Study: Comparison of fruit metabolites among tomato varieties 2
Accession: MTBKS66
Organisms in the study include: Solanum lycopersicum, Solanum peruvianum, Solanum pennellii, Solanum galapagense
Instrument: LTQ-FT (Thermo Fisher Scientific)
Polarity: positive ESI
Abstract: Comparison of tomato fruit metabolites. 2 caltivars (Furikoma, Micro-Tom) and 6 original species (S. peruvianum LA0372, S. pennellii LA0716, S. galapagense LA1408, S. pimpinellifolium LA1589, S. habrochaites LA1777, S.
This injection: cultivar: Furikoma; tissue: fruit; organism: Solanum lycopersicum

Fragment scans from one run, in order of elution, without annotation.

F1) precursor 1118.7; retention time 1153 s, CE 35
BEGIN PEAKS
684.4 1.00
956.5 0.75
793.3 0.59
1082.6 0.52
END PEAKS

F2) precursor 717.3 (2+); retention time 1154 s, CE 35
BEGIN PEAKS
612.9 1.00
698.9 0.84
545.5 0.56
423.2 0.55
450.1 0.55
700.3 0.48
274.3 0.38
632.5 0.35
519.4 0.33
587.5 0.31
525.1 0.27
802.1 0.22
521.3 0.21
354.3 0.19
1164.5 0.19
330.9 0.13
439.1 0.12
642.1 0.11
588.1 0.10
555.5 0.10
640.8 0.06
END PEAKS

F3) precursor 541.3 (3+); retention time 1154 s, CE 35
BEGIN PEAKS
736.5 1.00
491.4 0.12
509.7 0.11
525.7 0.06
497.9 0.05
680.0 0.05
737.4 0.03
582.8 0.03
626.3 0.02
482.1 0.02
404.7 0.02
456.3 0.01
808.3 0.01
END PEAKS

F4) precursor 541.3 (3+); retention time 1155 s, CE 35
BEGIN PEAKS
736.5 1.00
491.4 0.13
509.7 0.10
525.7 0.05
680.0 0.04
497.9 0.03
737.5 0.02
582.6 0.01
626.4 0.01
456.3 0.01
583.3 0.01
END PEAKS

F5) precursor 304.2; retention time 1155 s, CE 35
BEGIN PEAKS
286.2 1.00
224.3 0.04
268.3 0.03
242.3 0.01
250.2 0.01
END PEAKS

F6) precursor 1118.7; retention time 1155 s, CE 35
BEGIN PEAKS
908.6 1.00
970.7 1.00
587.5 0.63
END PEAKS

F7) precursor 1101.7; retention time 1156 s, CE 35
BEGIN PEAKS
666.3 1.00
665.2 0.70
1084.5 0.42
648.4 0.22
1044.4 0.21
486.3 0.18
647.4 0.18
485.5 0.13
892.4 0.09
608.5 0.09
893.3 0.07
746.4 0.06
633.4 0.06
607.4 0.05
487.3 0.05
514.3 0.05
339.2 0.04
989.2 0.04
504.4 0.04
1074.3 0.04
391.3 0.03
505.4 0.03
END PEAKS

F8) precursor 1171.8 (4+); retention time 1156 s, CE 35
BEGIN PEAKS
665.1 1.00
1917.4 0.88
1139.2 0.46
681.5 0.20
END PEAKS

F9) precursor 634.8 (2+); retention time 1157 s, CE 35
BEGIN PEAKS
221.1 1.00
397.3 0.67
423.3 0.36
415.3 0.29
571.0 0.27
474.4 0.26
603.2 0.17
892.6 0.17
619.4 0.16
472.4 0.13
242.2 0.11
612.5 0.11
861.6 0.09
852.2 0.07
274.2 0.07
460.5 0.07
533.9 0.06
395.1 0.06
597.3 0.06
473.2 0.06
616.3 0.05
564.5 0.05
END PEAKS

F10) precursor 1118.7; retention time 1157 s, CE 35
BEGIN PEAKS
682.0 1.00
893.7 0.18
END PEAKS

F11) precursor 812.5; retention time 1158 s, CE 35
BEGIN PEAKS
752.4 1.00
738.0 0.25
737.2 0.16
680.6 0.11
681.6 0.09
572.4 0.08
789.3 0.06
590.5 0.06
794.5 0.06
724.1 0.04
632.4 0.04
667.3 0.03
650.4 0.03
666.6 0.03
789.9 0.03
723.2 0.02
543.3 0.02
795.4 0.01
729.0 0.01
803.1 0.01
308.2 0.01
END PEAKS

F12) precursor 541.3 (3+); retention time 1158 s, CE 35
BEGIN PEAKS
736.5 1.00
491.3 0.15
509.8 0.09
525.7 0.06
680.0 0.06
497.9 0.04
737.4 0.03
482.0 0.02
582.7 0.02
808.4 0.02
626.4 0.02
456.3 0.01
1065.4 0.01
474.8 0.01
END PEAKS

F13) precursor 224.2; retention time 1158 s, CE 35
BEGIN PEAKS
207.1 1.00
183.1 0.15
196.9 0.10
160.6 0.10
205.9 0.07
178.2 0.07
164.3 0.07
196.1 0.06
187.1 0.06
208.1 0.06
193.1 0.06
158.9 0.06
161.3 0.04
163.2 0.04
168.1 0.04
154.2 0.04
183.9 0.03
210.1 0.03
211.9 0.03
134.1 0.03
190.1 0.03
188.1 0.03
END PEAKS

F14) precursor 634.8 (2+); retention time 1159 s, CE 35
BEGIN PEAKS
397.2 1.00
415.3 0.76
474.3 0.69
221.1 0.66
472.5 0.39
423.3 0.36
603.1 0.28
616.6 0.28
605.4 0.27
617.3 0.25
428.6 0.24
363.4 0.21
421.2 0.21
386.4 0.20
396.5 0.20
537.6 0.19
413.3 0.17
706.4 0.15
337.7 0.14
395.4 0.13
254.1 0.13
894.0 0.12
END PEAKS

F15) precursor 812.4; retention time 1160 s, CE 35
BEGIN PEAKS
752.4 1.00
738.0 0.29
737.1 0.12
680.6 0.10
681.4 0.10
590.5 0.10
572.5 0.08
794.5 0.07
789.4 0.06
632.4 0.04
650.4 0.04
723.1 0.03
667.2 0.03
723.9 0.03
803.1 0.02
729.1 0.02
543.4 0.02
666.2 0.01
END PEAKS

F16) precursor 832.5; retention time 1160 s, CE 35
BEGIN PEAKS
814.4 1.00
END PEAKS

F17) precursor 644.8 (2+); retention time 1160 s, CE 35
BEGIN PEAKS
626.3 1.00
436.2 0.80
627.2 0.68
523.0 0.30
613.5 0.29
431.5 0.24
433.4 0.22
344.8 0.22
544.4 0.21
660.5 0.19
522.1 0.19
479.2 0.19
432.2 0.17
362.1 0.15
573.2 0.15
1095.6 0.13
630.2 0.13
333.1 0.13
413.3 0.12
609.3 0.11
368.2 0.10
328.2 0.09
END PEAKS

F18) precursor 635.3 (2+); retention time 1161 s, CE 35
BEGIN PEAKS
397.1 1.00
221.1 0.63
423.3 0.58
474.1 0.49
415.1 0.35
618.0 0.26
502.6 0.25
387.2 0.22
354.3 0.21
616.9 0.21
496.7 0.21
464.3 0.21
599.4 0.20
206.3 0.17
619.0 0.17
391.2 0.16
530.9 0.15
561.3 0.15
394.4 0.14
575.3 0.13
532.0 0.13
236.3 0.13
END PEAKS

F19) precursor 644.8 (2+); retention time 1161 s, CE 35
BEGIN PEAKS
436.0 1.00
764.9 0.58
404.3 0.56
626.3 0.52
627.1 0.47
479.3 0.46
855.4 0.34
564.5 0.33
579.7 0.32
613.2 0.26
288.6 0.22
770.5 0.21
616.4 0.17
498.1 0.17
432.5 0.13
357.0 0.13
401.3 0.12
413.4 0.12
415.2 0.11
451.7 0.11
612.0 0.10
430.4 0.09
END PEAKS

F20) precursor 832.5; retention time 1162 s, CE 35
BEGIN PEAKS
814.3 1.00
754.5 0.01
END PEAKS

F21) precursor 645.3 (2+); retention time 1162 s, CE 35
BEGIN PEAKS
615.8 1.00
436.3 0.39
627.3 0.38
433.4 0.18
534.8 0.14
586.9 0.10
564.9 0.08
580.8 0.08
599.5 0.08
548.9 0.07
522.0 0.07
463.9 0.06
480.7 0.05
483.0 0.05
623.1 0.05
308.4 0.04
482.3 0.04
791.4 0.04
372.3 0.03
764.5 0.03
224.2 0.03
559.0 0.03
END PEAKS

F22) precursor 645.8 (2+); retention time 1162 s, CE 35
BEGIN PEAKS
616.0 1.00
436.1 0.88
627.4 0.62
564.9 0.53
534.8 0.46
416.9 0.34
628.1 0.31
437.5 0.30
433.1 0.30
195.0 0.28
383.1 0.20
613.3 0.17
480.3 0.15
571.4 0.14
664.0 0.13
637.5 0.12
501.4 0.12
373.6 0.11
602.3 0.10
1108.3 0.10
570.2 0.10
375.1 0.08
END PEAKS

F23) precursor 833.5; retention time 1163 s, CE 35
BEGIN PEAKS
815.3 1.00
810.7 0.03
801.3 0.03
808.5 0.02
755.5 0.02
751.0 0.02
515.7 0.01
END PEAKS

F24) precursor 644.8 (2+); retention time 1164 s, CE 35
BEGIN PEAKS
626.4 1.00
436.2 0.75
433.3 0.52
585.0 0.50
627.2 0.49
464.3 0.41
616.3 0.40
362.9 0.32
485.7 0.27
579.4 0.24
580.3 0.23
480.4 0.21
653.6 0.19
448.5 0.16
387.4 0.16
400.9 0.15
478.7 0.15
304.3 0.14
450.4 0.14
414.1 0.13
415.4 0.12
610.5 0.12
END PEAKS

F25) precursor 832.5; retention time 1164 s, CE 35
BEGIN PEAKS
814.4 1.00
754.5 0.03
772.3 0.02
702.3 0.01
801.5 0.01
758.9 0.01
670.7 0.01
END PEAKS

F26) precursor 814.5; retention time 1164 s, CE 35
BEGIN PEAKS
754.4 1.00
574.4 0.09
592.5 0.08
634.4 0.04
796.3 0.02
652.4 0.02
545.4 0.02
END PEAKS

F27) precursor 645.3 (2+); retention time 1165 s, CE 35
BEGIN PEAKS
627.2 1.00
436.3 0.37
604.7 0.32
433.4 0.30
611.3 0.28
564.9 0.23
597.8 0.23
628.0 0.15
385.0 0.13
464.6 0.11
711.4 0.11
554.7 0.11
815.4 0.10
434.2 0.09
309.4 0.08
355.3 0.08
912.3 0.08
623.6 0.08
522.4 0.08
387.1 0.08
599.3 0.08
224.0 0.07
END PEAKS

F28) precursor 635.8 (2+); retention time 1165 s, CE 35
BEGIN PEAKS
397.3 1.00
221.1 0.97
423.3 0.78
474.3 0.73
415.2 0.46
617.1 0.32
548.8 0.32
398.3 0.23
191.1 0.23
339.2 0.20
462.2 0.19
575.5 0.17
619.4 0.17
827.2 0.16
475.4 0.13
550.5 0.12
586.0 0.11
195.1 0.10
254.4 0.10
394.8 0.09
563.5 0.09
364.5 0.09
END PEAKS

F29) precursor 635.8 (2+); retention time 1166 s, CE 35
BEGIN PEAKS
221.2 1.00
415.3 0.66
397.4 0.62
474.3 0.49
423.3 0.40
604.4 0.38
603.3 0.30
627.1 0.27
617.3 0.24
395.1 0.23
192.4 0.22
193.3 0.22
190.3 0.20
424.2 0.18
242.4 0.17
462.2 0.16
620.3 0.15
463.2 0.15
396.3 0.15
549.4 0.15
264.9 0.13
514.0 0.12
END PEAKS

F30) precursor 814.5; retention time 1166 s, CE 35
BEGIN PEAKS
754.4 1.00
574.4 0.08
592.4 0.07
634.4 0.03
652.3 0.02
796.4 0.02
545.3 0.02
END PEAKS

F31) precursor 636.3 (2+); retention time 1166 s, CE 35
BEGIN PEAKS
424.4 1.00
416.2 0.98
604.2 0.77
619.2 0.67
571.5 0.63
423.4 0.55
600.3 0.44
398.3 0.44
475.1 0.43
193.3 0.42
576.1 0.41
812.5 0.34
555.2 0.34
474.3 0.32
395.6 0.30
606.5 0.29
221.1 0.28
397.3 0.26
570.3 0.25
618.3 0.24
946.5 0.21
620.5 0.20
END PEAKS

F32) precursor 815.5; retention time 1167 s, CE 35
BEGIN PEAKS
755.5 1.00
754.9 0.35
575.4 0.09
593.4 0.08
635.3 0.04
574.4 0.03
797.4 0.03
653.5 0.03
592.4 0.02
546.4 0.02
634.4 0.01
END PEAKS

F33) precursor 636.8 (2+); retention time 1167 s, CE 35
BEGIN PEAKS
416.3 1.00
425.3 0.68
424.2 0.63
618.3 0.62
221.2 0.53
398.3 0.46
720.9 0.45
222.2 0.37
735.4 0.35
826.4 0.34
604.2 0.31
395.2 0.28
396.5 0.26
423.4 0.24
407.3 0.24
415.1 0.23
279.1 0.22
489.2 0.22
605.2 0.19
448.2 0.18
619.2 0.17
778.1 0.16
END PEAKS

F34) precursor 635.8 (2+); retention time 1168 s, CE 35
BEGIN PEAKS
221.1 1.00
397.2 1.00
603.5 0.57
395.2 0.55
415.3 0.52
474.2 0.49
423.2 0.45
617.2 0.31
604.4 0.20
575.1 0.17
618.5 0.15
364.0 0.15
227.1 0.14
844.2 0.13
845.2 0.12
222.2 0.12
807.5 0.11
460.4 0.11
189.9 0.11
416.4 0.10
545.6 0.10
619.4 0.09
END PEAKS

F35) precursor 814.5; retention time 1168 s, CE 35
BEGIN PEAKS
754.4 1.00
574.5 0.09
592.5 0.07
634.3 0.04
652.4 0.03
796.5 0.02
545.4 0.01
END PEAKS

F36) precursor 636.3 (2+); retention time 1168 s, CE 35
BEGIN PEAKS
618.3 1.00
222.2 0.72
591.2 0.62
555.1 0.54
397.3 0.47
475.2 0.46
729.7 0.46
424.3 0.36
516.2 0.34
589.4 0.31
193.1 0.30
451.1 0.16
571.3 0.16
278.4 0.16
573.2 0.15
456.4 0.15
395.1 0.15
609.4 0.14
372.1 0.14
530.8 0.14
244.1 0.13
423.1 0.13
END PEAKS

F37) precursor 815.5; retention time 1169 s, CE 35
BEGIN PEAKS
755.4 1.00
754.6 0.16
575.5 0.07
593.4 0.07
635.4 0.04
653.4 0.02
574.4 0.02
592.3 0.02
797.7 0.01
546.4 0.01
797.0 0.01
END PEAKS

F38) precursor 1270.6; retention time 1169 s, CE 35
BEGIN PEAKS
1210.6 1.00
1048.5 0.08
1030.4 0.06
592.4 0.05
1252.6 0.04
754.4 0.03
1108.5 0.02
1090.4 0.02
574.5 0.01
1138.5 0.01
END PEAKS

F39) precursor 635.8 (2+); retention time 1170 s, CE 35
BEGIN PEAKS
575.6 1.00
221.2 0.94
575.0 0.67
397.3 0.65
617.1 0.55
474.1 0.53
415.1 0.51
423.3 0.48
413.5 0.37
222.2 0.33
475.3 0.33
603.3 0.30
193.3 0.28
589.7 0.19
584.0 0.18
473.0 0.18
424.2 0.16
587.9 0.16
599.1 0.16
395.5 0.16
776.3 0.14
576.3 0.13
END PEAKS

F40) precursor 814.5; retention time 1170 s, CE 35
BEGIN PEAKS
754.4 1.00
574.4 0.09
592.4 0.07
634.4 0.04
652.4 0.02
545.4 0.02
796.4 0.02
END PEAKS

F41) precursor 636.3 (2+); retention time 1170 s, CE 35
BEGIN PEAKS
576.4 1.00
617.7 0.39
575.4 0.38
221.5 0.32
608.5 0.28
474.1 0.28
813.7 0.24
482.4 0.20
399.3 0.17
475.3 0.13
603.9 0.13
343.4 0.11
416.2 0.11
618.4 0.11
578.3 0.10
425.5 0.10
395.1 0.10
276.9 0.09
398.1 0.08
455.3 0.08
423.3 0.07
591.4 0.06
END PEAKS

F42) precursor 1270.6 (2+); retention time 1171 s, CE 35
BEGIN PEAKS
1210.5 1.00
1048.5 0.08
592.4 0.06
1030.5 0.05
754.6 0.03
1252.5 0.03
1090.5 0.03
1108.4 0.02
574.5 0.01
1078.6 0.01
END PEAKS

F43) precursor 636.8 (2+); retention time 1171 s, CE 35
BEGIN PEAKS
576.3 1.00
618.1 0.82
395.4 0.40
424.3 0.33
619.2 0.29
475.1 0.26
574.6 0.25
222.3 0.22
604.8 0.22
580.1 0.17
555.5 0.14
436.3 0.14
410.0 0.13
805.2 0.12
195.9 0.11
416.1 0.10
425.1 0.10
370.0 0.09
398.4 0.09
283.3 0.09
348.2 0.09
413.1 0.09
END PEAKS

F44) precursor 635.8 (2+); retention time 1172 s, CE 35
BEGIN PEAKS
575.5 1.00
397.2 0.46
574.7 0.31
221.1 0.27
617.3 0.26
415.3 0.23
423.1 0.22
395.2 0.19
474.2 0.18
460.1 0.14
670.5 0.14
618.4 0.12
578.3 0.09
274.3 0.09
475.4 0.09
398.5 0.09
522.9 0.09
592.6 0.08
473.3 0.07
576.5 0.06
375.0 0.06
831.4 0.06
END PEAKS

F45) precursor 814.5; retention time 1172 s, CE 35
BEGIN PEAKS
754.4 1.00
574.4 0.08
592.5 0.08
634.3 0.04
652.4 0.03
796.4 0.02
545.3 0.02
END PEAKS

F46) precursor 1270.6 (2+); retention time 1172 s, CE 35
BEGIN PEAKS
1210.5 1.00
1048.6 0.09
1030.5 0.06
592.5 0.04
754.4 0.03
1252.6 0.02
1108.5 0.02
1090.5 0.02
END PEAKS

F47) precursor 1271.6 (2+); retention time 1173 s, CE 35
BEGIN PEAKS
1211.5 1.00
1210.6 0.49
1049.5 0.09
1031.5 0.05
1048.7 0.04
592.4 0.03
754.4 0.03
1253.6 0.03
1030.4 0.03
755.5 0.03
593.5 0.02
1252.6 0.02
1109.5 0.02
1108.7 0.02
1090.4 0.01
1091.4 0.01
1079.5 0.01
575.5 0.01
1193.5 0.01
END PEAKS

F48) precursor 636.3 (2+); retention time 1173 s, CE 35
BEGIN PEAKS
618.2 1.00
576.4 0.73
221.0 0.35
522.4 0.21
590.5 0.20
579.2 0.17
397.3 0.16
575.5 0.16
384.5 0.15
322.4 0.15
608.4 0.14
398.4 0.13
543.6 0.12
473.4 0.12
222.1 0.12
858.6 0.12
424.3 0.11
456.5 0.11
574.9 0.11
475.5 0.10
425.0 0.09
556.5 0.09
END PEAKS

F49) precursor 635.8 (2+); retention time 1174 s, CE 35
BEGIN PEAKS
575.6 1.00
221.2 0.26
397.3 0.23
415.2 0.22
398.3 0.16
474.3 0.15
575.0 0.14
423.3 0.14
618.4 0.11
494.6 0.10
603.3 0.10
696.6 0.10
395.3 0.09
614.1 0.08
578.1 0.07
604.1 0.07
525.3 0.07
475.3 0.07
557.5 0.07
617.1 0.06
551.4 0.06
591.0 0.05
END PEAKS

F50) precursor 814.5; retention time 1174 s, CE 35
BEGIN PEAKS
754.4 1.00
574.4 0.09
592.4 0.08
634.4 0.04
652.4 0.03
796.4 0.02
545.3 0.01
END PEAKS

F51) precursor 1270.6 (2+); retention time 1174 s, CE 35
BEGIN PEAKS
1210.4 1.00
1048.5 0.10
1030.5 0.05
592.5 0.05
754.5 0.03
1252.6 0.03
1108.4 0.03
1090.5 0.02
1192.5 0.01
574.4 0.01
1138.5 0.01
END PEAKS

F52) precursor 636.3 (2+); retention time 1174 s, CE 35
BEGIN PEAKS
618.3 1.00
576.5 0.49
424.2 0.46
222.3 0.39
455.6 0.38
473.7 0.32
721.0 0.31
397.3 0.26
398.1 0.23
557.6 0.19
444.3 0.18
547.2 0.18
370.4 0.18
575.0 0.17
416.3 0.17
395.4 0.16
221.1 0.16
314.2 0.16
620.3 0.15
423.1 0.15
425.2 0.14
228.1 0.14
END PEAKS

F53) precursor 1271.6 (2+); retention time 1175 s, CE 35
BEGIN PEAKS
1211.5 1.00
1210.5 0.31
1049.6 0.07
1031.5 0.05
1253.5 0.04
592.4 0.04
1048.5 0.03
1091.5 0.03
755.5 0.03
1030.5 0.03
1109.6 0.02
593.5 0.02
1108.6 0.02
1090.5 0.01
754.4 0.01
END PEAKS

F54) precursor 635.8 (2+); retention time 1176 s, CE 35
BEGIN PEAKS
397.3 1.00
221.1 0.94
415.3 0.80
575.5 0.71
423.2 0.59
576.5 0.45
395.2 0.36
474.5 0.35
618.1 0.33
608.9 0.30
281.3 0.28
398.5 0.28
894.1 0.27
617.2 0.27
603.4 0.24
626.5 0.23
365.3 0.23
545.8 0.21
366.4 0.20
193.3 0.19
424.3 0.18
664.6 0.17
END PEAKS

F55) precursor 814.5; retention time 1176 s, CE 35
BEGIN PEAKS
754.4 1.00
574.3 0.08
592.4 0.06
634.4 0.05
652.4 0.02
796.5 0.02
545.3 0.02
END PEAKS

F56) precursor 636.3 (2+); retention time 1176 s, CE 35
BEGIN PEAKS
618.3 1.00
576.5 0.84
423.2 0.59
473.6 0.41
617.5 0.37
598.8 0.35
222.2 0.27
416.4 0.27
546.2 0.27
415.4 0.22
684.4 0.19
486.4 0.19
663.2 0.17
424.1 0.16
425.4 0.15
474.4 0.14
311.4 0.14
604.7 0.13
475.2 0.13
814.6 0.11
352.0 0.10
289.3 0.10
END PEAKS

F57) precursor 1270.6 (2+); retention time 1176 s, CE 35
BEGIN PEAKS
1210.5 1.00
1048.4 0.09
1030.5 0.06
592.5 0.05
1252.6 0.04
754.5 0.04
1108.6 0.03
1090.4 0.03
1078.4 0.01
814.5 0.01
END PEAKS

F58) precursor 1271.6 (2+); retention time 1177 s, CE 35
BEGIN PEAKS
1211.6 1.00
1210.6 0.46
1049.5 0.09
1031.6 0.05
1048.5 0.05
1253.6 0.04
592.5 0.04
593.5 0.03
1109.5 0.03
1030.5 0.03
755.4 0.02
1091.5 0.02
754.4 0.02
1090.4 0.01
1079.6 0.01
574.3 0.01
END PEAKS

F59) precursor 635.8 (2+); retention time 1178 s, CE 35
BEGIN PEAKS
397.3 1.00
221.1 0.96
575.4 0.50
395.2 0.37
603.2 0.36
545.7 0.35
617.3 0.35
423.7 0.27
474.3 0.26
618.3 0.24
271.4 0.21
413.4 0.21
496.1 0.19
473.3 0.17
462.2 0.16
255.2 0.16
1090.2 0.14
585.6 0.13
415.2 0.12
586.4 0.11
424.6 0.11
460.5 0.11
END PEAKS

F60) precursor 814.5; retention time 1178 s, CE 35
BEGIN PEAKS
754.4 1.00
574.4 0.08
592.4 0.07
634.4 0.04
652.5 0.03
796.4 0.02
545.2 0.02
END PEAKS
